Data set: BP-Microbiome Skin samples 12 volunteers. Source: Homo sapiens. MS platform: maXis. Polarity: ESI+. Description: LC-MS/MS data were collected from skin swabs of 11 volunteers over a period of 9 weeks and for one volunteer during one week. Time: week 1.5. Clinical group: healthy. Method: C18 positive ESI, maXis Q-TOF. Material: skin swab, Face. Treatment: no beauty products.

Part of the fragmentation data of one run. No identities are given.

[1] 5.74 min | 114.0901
86.0998, 163
114.0911, 1000

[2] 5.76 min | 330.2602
99.0448, 584
125.0923, 472
133.1031, 584
143.0885, 448
149.0596, 1000
197.1853, 424
211.1386, 520
245.1445, 384
273.1786, 408
315.2360, 384

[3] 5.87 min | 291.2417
95.0459, 393
107.0816, 707
127.1079, 433
142.1055, 487
149.1355, 440
173.0548, 700
237.2192, 567
246.9246, 420
272.1310, 613
291.2408, 1000

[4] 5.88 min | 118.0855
74.9601, 276
118.0848, 1000

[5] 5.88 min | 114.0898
82.5330, 199
82.5456, 125
88.5256, 257
114.0900, 1000

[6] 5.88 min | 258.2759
121.9394, 500
127.0430, 318
159.1081, 439
193.1911, 379
205.2012, 364
226.9292, 432
240.1461, 432
240.2663, 386
241.2102, 189
258.2774, 1000

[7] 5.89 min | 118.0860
110.6263, 172
118.0857, 1000

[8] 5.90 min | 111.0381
87.0046, 500
88.0201, 387
96.0098, 408
98.5125, 1000
99.5322, 859
108.5321, 451

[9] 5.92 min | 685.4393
124.0408, 812
133.0942, 682
161.0932, 636
183.1249, 1000
360.2813, 730
367.3034, 741
598.1023, 730
623.3232, 741
647.3997, 636
648.3307, 730

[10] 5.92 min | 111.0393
88.0235, 444
90.5272, 493
97.0249, 534
98.5104, 1000
99.0129, 819
99.5124, 410
99.5337, 555
106.2585, 194
108.5205, 437
108.5350, 382

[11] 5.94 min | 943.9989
135.1039, 312
140.0705, 347
156.0317, 302
209.1189, 296
247.0909, 276
473.2360, 302
499.2328, 342
607.7527, 276
941.3573, 281
943.9945, 1000

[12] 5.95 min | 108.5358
87.0025, 521
89.5050, 580
96.0021, 471
98.5135, 563
101.1752, 101
105.0142, 437
108.5371, 1000

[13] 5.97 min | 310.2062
85.0974, 211
113.1349, 232
117.0870, 191
173.1258, 211
193.0839, 179
193.1214, 1000
194.1239, 236
195.2501, 183
231.0480, 224
237.2168, 236

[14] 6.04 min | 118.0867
76.1196, 191
101.0233, 148
107.5163, 183
113.1984, 68
118.0828, 1000

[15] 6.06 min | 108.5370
76.3869, 50
97.7473, 91
98.0109, 529
98.0463, 149
98.5156, 1000

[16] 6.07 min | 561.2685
169.1093, 431
177.1113, 379
181.1261, 351
239.0912, 362
286.1602, 368
357.1358, 443
384.8430, 345
425.1208, 339
459.1402, 333
561.2652, 1000

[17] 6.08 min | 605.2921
133.0872, 448
227.1962, 380
254.1876, 386
275.1999, 380
303.1905, 442
417.2304, 368
485.3366, 570
603.3787, 509
603.6277, 393
605.2916, 1000

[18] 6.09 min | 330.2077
80.9479, 221
149.0581, 1000
164.0383, 227
205.1988, 276
233.1953, 287
255.0790, 193
261.1600, 376
269.0903, 204
310.2966, 188
313.1888, 210

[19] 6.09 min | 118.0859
77.8920, 227
118.0854, 1000

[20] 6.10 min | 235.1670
102.9423, 118
116.9621, 148
163.0797, 158
179.1057, 225
217.1294, 123
219.1364, 91
219.1776, 139
221.1451, 151
231.1535, 151
235.1698, 1000

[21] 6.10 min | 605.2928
109.0615, 406
171.1018, 446
177.1111, 459
177.1322, 406
280.9978, 507
308.1639, 419
362.2000, 432
391.2414, 406
525.4271, 432
605.2908, 1000

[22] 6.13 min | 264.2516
89.0596, 495
107.0682, 1000
115.0800, 596
131.0697, 651
198.9226, 761
199.0713, 449
207.1511, 550
244.0905, 284
247.2189, 349
248.2168, 560

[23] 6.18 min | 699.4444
133.0871, 222
190.1284, 185
209.1503, 179
223.1185, 182
418.8806, 173
604.0575, 194
605.3997, 167
630.8745, 185
697.4362, 269
699.4388, 1000

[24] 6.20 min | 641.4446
137.1358, 465
195.1002, 442
214.1654, 535
255.2284, 558
263.1687, 457
271.1685, 473
369.1649, 542
623.4330, 1000
625.5087, 473
627.3981, 457

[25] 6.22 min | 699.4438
111.0721, 339
133.0849, 239
184.0756, 364
208.1395, 284
271.1847, 335
409.3135, 305
425.7644, 280
600.4572, 234
645.4329, 289
699.4387, 1000

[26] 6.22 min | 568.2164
89.0559, 135
105.0317, 155
141.9921, 149
149.0587, 1000
165.1299, 151
341.0994, 381
343.1104, 131
370.2312, 133
394.2872, 137
524.8444, 142

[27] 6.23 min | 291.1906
153.0930, 410
165.0839, 540
193.0948, 300
203.1790, 800
219.0925, 480
237.2197, 630
273.2182, 1000
289.2117, 350

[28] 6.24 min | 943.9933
231.1372, 1000
370.2383, 863
531.3537, 753
535.2375, 794
643.2270, 781
699.4412, 972
795.2084, 822
858.5586, 781
900.4617, 698
904.2836, 698

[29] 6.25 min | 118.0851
99.0467, 270
118.0871, 1000

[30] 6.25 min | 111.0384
74.9739, 841
87.0023, 652
92.9432, 797
96.0097, 870
97.0233, 870
99.0131, 841
107.0220, 1000
111.0385, 217
